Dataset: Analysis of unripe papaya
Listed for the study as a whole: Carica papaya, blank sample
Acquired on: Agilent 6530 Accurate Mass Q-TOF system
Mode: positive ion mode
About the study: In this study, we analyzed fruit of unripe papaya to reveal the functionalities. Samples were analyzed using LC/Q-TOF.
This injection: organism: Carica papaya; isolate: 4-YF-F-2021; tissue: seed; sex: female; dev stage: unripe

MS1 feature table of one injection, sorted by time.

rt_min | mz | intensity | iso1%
40.68 | 740.632 | 1.5e3 | -
40.68 | 420.316 | 2.8e3 | -
40.68 | 193.143 | 1.2e3 | -
40.68 | 684.560 | 1.2e3 | -
40.69 | 369.424 | 1.9e3 | -
40.70 | 429.236 | 1.5e3 | -
40.70 | 226.179 | 1.5e3 | -
40.70 | 130.050 | 1.5e3 | -
40.70 | 450.347 | 1.3e3 | -
40.70 | 459.417 | 1.2e3 | -
40.71 | 112.085 | 1.3e3 | -
40.72 | 684.561 | 1.2e3 | -
40.74 | 429.378 | 1.5e3 | 40
40.77 | 371.313 | 1.2e3 | -
40.77 | 228.194 | 2.5e3 | 22
40.78 | 391.435 | 1.9e3 | -
40.78 | 393.290 | 1.9e3 | -
40.78 | 726.615 | 1.3e3 | 48
40.78 | 429.386 | 1.2e3 | -
40.78 | 244.189 | 1.2e3 | -
40.78 | 450.342 | 1.2e3 | -
40.79 | 712.600 | 1.3e3 | -
40.80 | 172.096 | 1.9e3 | -
40.82 | 112.086 | 1.9e3 | -
40.82 | 158.081 | 1.2e3 | -
40.86 | 450.345 | 1.2e3 | -
40.87 | 703.212 | 1.2e3 | -
40.88 | 193.144 | 1.2e3 | -
40.89 | 538.160 | 1.3e3 | -
40.90 | 628.372 | 1.4e3 | 55
40.91 | 445.401 | 1.4e3 | -
40.95 | 704.206 | 2.7e3 | 44
40.97 | 703.208 | 2.8e3 | -
41.02 | 628.378 | 1.4e3 | -
41.02 | 450.352 | 1.3e3 | -
41.03 | 115.085 | 2.4e3 | -
41.04 | 537.161 | 2.5e3 | -
41.05 | 628.369 | 1.2e3 | -
41.07 | 452.318 | 1.2e3 | -
41.08 | 405.298 | 1.3e3 | -
41.08 | 684.196 | 1.2e3 | -
41.08 | 130.052 | 1.2e3 | -
41.12 | 628.371 | 1.4e3 | -
41.12 | 226.179 | 1.2e3 | -
41.12 | 405.302 | 1.2e3 | -
41.14 | 569.456 | 2.3e3 | -
41.15 | 428.381 | 1.4e3 | -
41.17 | 122.095 | 1.3e3 | -
41.17 | 193.143 | 1.2e3 | -
41.17 | 193.141 | 1.3e3 | -
41.19 | 428.378 | 1.6e3 | -
41.19 | 124.085 | 1.2e3 | -
41.21 | 226.180 | 1.2e3 | -
41.25 | 405.297 | 1.5e3 | -
41.27 | 537.350 | 1.3e3 | 32
41.28 | 450.352 | 1.2e3 | -
41.31 | 261.107 | 1.2e3 | -
41.32 | 612.178 | 2.1e3 | -
41.32 | 420.315 | 1.5e3 | -
41.33 | 226.175 | 1.2e3 | -
41.35 | 611.180 | 2.6e3 | -
41.35 | 193.142 | 1.5e3 | -
41.36 | 172.096 | 2.4e3 | -
41.37 | 261.107 | 1.5e3 | -
41.37 | 521.379 | 1.4e3 | -
41.39 | 531.439 | 2.2e3 | -
41.41 | 228.194 | 1.9e3 | -
41.41 | 244.189 | 1.2e3 | -
41.44 | 270.170 | 1.3e3 | -
41.46 | 557.446 | 1.3e3 | -
41.48 | 130.049 | 1.5e3 | -
41.49 | 270.168 | 1.2e3 | -
41.53 | 261.107 | 2.7e3 | -
41.56 | 130.047 | 1.4e3 | -
41.56 | 447.343 | 1.5e3 | -
41.56 | 279.159 | 1.5e3 | -
41.57 | 521.377 | 2.0e3 | -
41.60 | 392.285 | 1.8e3 | -
41.62 | 413.267 | 1.4e3 | -
41.62 | 475.348 | 1.2e3 | -
41.65 | 413.261 | 1.1e3 | -
41.67 | 392.285 | 1.8e3 | -
41.68 | 279.156 | 1.2e3 | -
41.69 | 193.142 | 1.2e3 | -
41.70 | 538.355 | 1.2e3 | -
41.70 | 530.433 | 1.4e3 | -
41.71 | 447.344 | 1.2e3 | -
41.74 | 530.437 | 1.1e3 | -
41.78 | 112.086 | 1.7e3 | -
41.80 | 155.144 | 1.3e3 | -
41.80 | 115.085 | 1.1e3 | -
41.86 | 118.086 | 2.6e3 | -
41.86 | 413.261 | 1.1e3 | -
41.88 | 230.245 | 1.3e3 | -
41.88 | 244.187 | 1.1e3 | -
41.90 | 238.179 | 1.6e3 | 46
41.91 | 158.085 | 1.2e3 | -
41.92 | 475.349 | 3.0e3 | -
41.93 | 141.112 | 2.8e3 | -
41.94 | 172.099 | 1.3e3 | -
41.95 | 230.245 | 1.6e3 | -
41.95 | 112.086 | 1.5e3 | -
41.96 | 270.168 | 1.4e3 | -
41.97 | 182.188 | 1.2e3 | -
41.98 | 149.022 | 1.3e3 | -
41.98 | 107.070 | 1.3e3 | -
42.04 | 368.421 | 1.2e3 | -
42.07 | 516.422 | 1.1e3 | -
42.10 | 270.167 | 1.4e3 | -
42.12 | 130.049 | 1.5e3 | -
42.13 | 279.159 | 1.1e3 | -
42.14 | 238.179 | 2.0e3 | -
42.16 | 270.170 | 1.2e3 | -
42.19 | 114.090 | 1.8e3 | -
42.27 | 182.959 | 1.2e3 | -
42.28 | 172.096 | 1.9e3 | -
42.32 | 270.167 | 1.5e3 | -
42.37 | 182.960 | 1.5e3 | -
42.41 | 172.096 | 1.5e3 | -
42.43 | 193.142 | 1.1e3 | -
42.55 | 130.049 | 1.1e3 | -
42.56 | 172.096 | 1.3e3 | -
42.56 | 184.962 | 1.7e3 | -
42.56 | 185.069 | 1.6e3 | -
42.57 | 185.065 | 2.3e3 | -
42.58 | 130.051 | 1.2e3 | -
42.59 | 296.939 | 2.0e3 | -
42.60 | 268.946 | 1.2e3 | -
42.61 | 266.015 | 1.3e3 | -
42.61 | 242.003 | 1.7e3 | -
42.62 | 66.019 | 2.0e3 | -
42.62 | 142.998 | 1.2e3 | -
42.63 | 243.000 | 1.3e3 | -
42.63 | 226.988 | 1.2e3 | -
42.63 | 183.963 | 2.3e3 | -
42.64 | 282.028 | 1.9e3 | -
42.64 | 128.024 | 3.0e3 | -
42.65 | 337.966 | 1.9e3 | -
42.66 | 170.048 | 1.5e3 | -
42.66 | 172.098 | 1.5e3 | -
42.67 | 153.032 | 3.1e3 | -
42.67 | 298.939 | 1.3e3 | -
42.67 | 152.036 | 3.7e3 | -
42.67 | 296.941 | 2.3e3 | -
42.68 | 241.002 | 3.3e3 | -
42.68 | 242.000 | 1.2e3 | -
42.69 | 184.968 | 2.5e3 | -
42.69 | 68.982 | 2.4e3 | -
42.69 | 144.984 | 1.3e3 | -
42.70 | 129.022 | 2.4e3 | -
42.70 | 267.012 | 1.4e3 | -
42.71 | 169.051 | 2.1e3 | -
42.71 | 257.942 | 1.3e3 | -
42.71 | 268.945 | 1.4e3 | -
42.73 | 312.915 | 1.5e3 | -
42.74 | 171.148 | 1.6e3 | -
42.75 | 312.918 | 1.7e3 | -
42.78 | 241.000 | 2.4e3 | -
42.79 | 257.941 | 1.6e3 | -
42.79 | 200.939 | 1.5e3 | -
42.80 | 183.964 | 1.6e3 | -
42.80 | 257.938 | 2.0e3 | -
42.80 | 171.147 | 1.3e3 | -
42.81 | 183.961 | 1.4e3 | -
42.83 | 256.979 | 1.6e3 | -
42.85 | 185.068 | 1.3e3 | -
42.85 | 143.995 | 1.2e3 | -
42.86 | 312.917 | 1.9e3 | -
42.87 | 172.095 | 1.3e3 | -
42.87 | 170.047 | 1.2e3 | -
42.88 | 259.935 | 1.2e3 | -
42.88 | 143.958 | 2.2e3 | -
42.89 | 257.937 | 1.4e3 | -
42.90 | 153.034 | 1.6e3 | -
42.90 | 328.895 | 1.7e3 | -
42.91 | 182.964 | 2.6e3 | -
42.92 | 185.066 | 1.2e3 | -
42.92 | 240.993 | 1.4e3 | -
42.93 | 167.011 | 1.2e3 | -
42.95 | 328.896 | 1.6e3 | -
42.95 | 261.111 | 1.5e3 | -
42.95 | 225.985 | 1.4e3 | -
42.96 | 256.979 | 1.6e3 | -
42.96 | 199.940 | 1.2e3 | -
42.98 | 99.969 | 2.1e3 | -
42.98 | 239.127 | 2.5e3 | -
42.98 | 185.064 | 1.3e3 | -
43.00 | 261.107 | 1.6e3 | -
43.01 | 184.981 | 2.1e3 | -
43.01 | 256.976 | 1.5e3 | -
43.03 | 239.125 | 2.2e3 | -
43.03 | 184.025 | 1.3e3 | -
43.06 | 144.984 | 1.5e3 | -
43.06 | 240.994 | 1.2e3 | -
43.07 | 225.987 | 1.2e3 | -
43.14 | 265.013 | 1.2e3 | -
43.14 | 153.032 | 1.5e3 | -
43.17 | 224.988 | 1.2e3 | -
43.20 | 261.107 | 1.2e3 | -
43.22 | 144.979 | 2.2e3 | -
43.24 | 151.946 | 1.2e3 | -
43.25 | 140.960 | 2.0e3 | -
43.26 | 255.939 | 1.5e3 | -
43.30 | 185.063 | 1.2e3 | -
43.32 | 152.035 | 2.0e3 | -
43.33 | 239.127 | 1.7e3 | -
43.34 | 184.981 | 1.3e3 | -
43.36 | 118.085 | 1.3e3 | -
43.36 | 182.966 | 1.9e3 | -
43.40 | 158.968 | 1.2e3 | -
43.42 | 255.939 | 1.3e3 | -
43.43 | 182.963 | 1.9e3 | -
43.43 | 239.126 | 2.0e3 | -
43.43 | 153.032 | 1.2e3 | -
43.44 | 182.967 | 1.9e3 | -
43.44 | 152.036 | 1.3e3 | -
43.46 | 214.914 | 1.9e3 | -
43.48 | 214.913 | 2.0e3 | -
43.51 | 152.038 | 1.4e3 | -
43.51 | 182.966 | 2.2e3 | -
43.51 | 158.970 | 1.2e3 | -
43.52 | 239.129 | 1.6e3 | -
43.56 | 214.913 | 1.9e3 | -
43.59 | 255.938 | 1.7e3 | -
43.59 | 143.956 | 1.2e3 | -
43.69 | 146.979 | 1.9e3 | -
43.69 | 239.965 | 1.9e3 | -
43.69 | 146.981 | 1.7e3 | -
43.70 | 255.938 | 1.7e3 | -
43.70 | 158.970 | 1.7e3 | -
43.71 | 128.070 | 1.2e3 | -
43.76 | 239.127 | 1.5e3 | -
43.77 | 152.035 | 1.7e3 | -
43.78 | 128.023 | 1.5e3 | -
43.79 | 153.948 | 1.7e3 | -
43.80 | 182.971 | 1.7e3 | -
43.80 | 182.969 | 1.9e3 | -
43.88 | 153.032 | 1.4e3 | -
43.88 | 105.955 | 2.5e3 | -
43.89 | 255.937 | 1.8e3 | -
43.89 | 153.946 | 1.4e3 | -
43.90 | 140.960 | 1.4e3 | -
43.91 | 146.980 | 1.8e3 | -
43.95 | 214.913 | 1.5e3 | -
43.98 | 182.971 | 2.0e3 | -
43.99 | 239.126 | 1.4e3 | -
44.00 | 239.129 | 1.2e3 | -
44.01 | 153.948 | 1.5e3 | -
44.02 | 223.986 | 2.9e3 | -
44.05 | 129.021 | 1.2e3 | -
44.08 | 182.973 | 1.9e3 | -
44.10 | 152.034 | 1.5e3 | -
44.10 | 140.955 | 1.3e3 | -
44.11 | 153.032 | 1.4e3 | -
44.11 | 255.938 | 2.1e3 | -
44.12 | 239.131 | 1.2e3 | -
44.12 | 153.949 | 1.7e3 | -
44.14 | 255.939 | 1.8e3 | -
44.14 | 140.959 | 1.3e3 | -
44.16 | 182.973 | 1.8e3 | -
44.17 | 255.937 | 2.1e3 | -
44.19 | 163.074 | 1.2e3 | -
44.21 | 239.965 | 1.4e3 | -
44.22 | 152.038 | 1.4e3 | -
44.22 | 198.939 | 2.2e3 | -
44.27 | 128.023 | 1.4e3 | -
44.27 | 255.937 | 2.2e3 | -
44.28 | 158.003 | 1.3e3 | -
44.29 | 158.968 | 2.0e3 | -
44.30 | 122.963 | 1.6e3 | -
44.30 | 152.036 | 1.4e3 | -
44.30 | 163.076 | 1.1e3 | -
44.31 | 239.965 | 1.3e3 | -
44.33 | 198.936 | 1.6e3 | -
44.39 | 140.957 | 1.3e3 | -
44.40 | 182.975 | 2.0e3 | -
44.46 | 128.023 | 1.5e3 | -
44.48 | 122.963 | 2.4e3 | -
44.49 | 255.937 | 1.8e3 | -
44.50 | 182.970 | 1.6e3 | -
44.50 | 152.038 | 1.3e3 | -
44.52 | 223.991 | 2.0e3 | -
44.54 | 163.073 | 1.2e3 | -
44.56 | 129.019 | 1.2e3 | -
44.56 | 239.965 | 1.2e3 | -
44.57 | 255.937 | 2.2e3 | -
44.61 | 182.971 | 1.9e3 | -
44.64 | 140.954 | 2.0e3 | -
44.66 | 153.950 | 1.3e3 | -
44.68 | 153.032 | 1.3e3 | -
44.69 | 255.936 | 1.8e3 | -
44.72 | 182.974 | 1.9e3 | -
44.72 | 143.958 | 1.1e3 | -
44.73 | 105.957 | 1.7e3 | -
44.73 | 152.036 | 1.4e3 | -
44.77 | 255.938 | 2.2e3 | -
44.85 | 140.952 | 2.0e3 | -
44.88 | 158.971 | 2.3e3 | -
44.90 | 182.973 | 2.2e3 | -
44.91 | 214.916 | 1.3e3 | -
44.93 | 198.937 | 1.5e3 | -
44.93 | 239.963 | 1.2e3 | -
44.93 | 129.020 | 1.1e3 | -
44.93 | 255.936 | 2.1e3 | -
44.94 | 182.974 | 1.8e3 | -
44.97 | 163.131 | 1.7e3 | -
